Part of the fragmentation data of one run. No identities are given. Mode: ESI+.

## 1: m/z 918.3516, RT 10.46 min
613.888 (100), 918.344 (65), 612.883 (26), 614.896 (26), 611.908 (4), 915.399 (3), 615.895 (2)

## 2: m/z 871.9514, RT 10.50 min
563.502 (100), 574.495 (97), 577.521 (74), 537.488 (73), 854.725 (72), 598.491 (56), 576.507 (55), 575.507 (50), 551.510 (41), 572.573 (39), 573.481 (37), 597.495 (32), 853.744 (29), 599.500 (28)

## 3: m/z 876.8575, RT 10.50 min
603.523 (100), 577.509 (98), 602.520 (93), 576.505 (85), 579.523 (84), 578.519 (83), 575.501 (41), 859.764 (38), 601.518 (37), 605.540 (12), 604.537 (9), 841.756 (8), 873.978 (7), 263.238 (5)

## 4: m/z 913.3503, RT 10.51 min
609.864 (100), 608.856 (84), 610.871 (81), 611.876 (57), 612.884 (34), 591.528 (25), 895.863 (17), 894.862 (16), 592.535 (16), 613.885 (15), 905.752 (8), 625.515 (7), 896.773 (7), 607.852 (7)

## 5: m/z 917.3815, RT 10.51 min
612.883 (100), 613.890 (67), 611.879 (14), 614.893 (8)

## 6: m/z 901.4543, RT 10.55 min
602.519 (100), 601.516 (98), 604.535 (94), 603.533 (93), 884.775 (72), 600.506 (57), 628.536 (54), 599.502 (48), 578.521 (45), 577.517 (41), 627.533 (38), 606.551 (21), 605.549 (16), 883.772 (16)

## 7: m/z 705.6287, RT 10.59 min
369.350 (100), 705.621 (96), 184.075 (15), 59.063 (15), 247.242 (15), 175.143 (12), 273.259 (12), 203.183 (10), 243.206 (9), 257.228 (9), 287.267 (8), 205.196 (8), 161.135 (7), 243.221 (5)

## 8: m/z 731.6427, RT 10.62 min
731.645 (100), 59.062 (60), 184.071 (6), 371.348 (3), 300.279 (3), 184.081 (3), 722.956 (2), 133.090 (2)

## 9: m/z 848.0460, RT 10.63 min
549.485 (100), 550.500 (90), 602.529 (89), 574.490 (81), 576.505 (77), 547.472 (48), 575.507 (48), 573.495 (46), 551.503 (45), 830.755 (45), 575.489 (35), 577.535 (28), 550.453 (28), 548.470 (28)

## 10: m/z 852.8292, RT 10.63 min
579.524 (100), 578.521 (92), 553.509 (66), 552.506 (65), 577.518 (34), 551.502 (27), 550.489 (5), 835.767 (4), 581.536 (4), 580.536 (3), 607.555 (3), 850.059 (3)

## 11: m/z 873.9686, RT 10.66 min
576.501 (100), 600.507 (65), 575.503 (51), 856.753 (33), 599.498 (28), 574.492 (22), 601.513 (15), 578.521 (14), 577.510 (13), 602.519 (12), 573.482 (10), 574.608 (5), 574.585 (5), 552.510 (5)

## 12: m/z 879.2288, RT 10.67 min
579.525 (100), 578.521 (86), 605.541 (73), 604.537 (55), 577.516 (36), 603.533 (17), 580.532 (15), 576.504 (9), 581.540 (9), 606.543 (8), 861.778 (5), 575.497 (4), 265.253 (2), 266.257 (2)

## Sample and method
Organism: Homo sapiens
Time: about 3 weeks, before tenth ECT
Material: blood plasma
Treatment: electroconvulsive therapy
Clinical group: treatment-resistant depression
Method: QTOF positive mode
Data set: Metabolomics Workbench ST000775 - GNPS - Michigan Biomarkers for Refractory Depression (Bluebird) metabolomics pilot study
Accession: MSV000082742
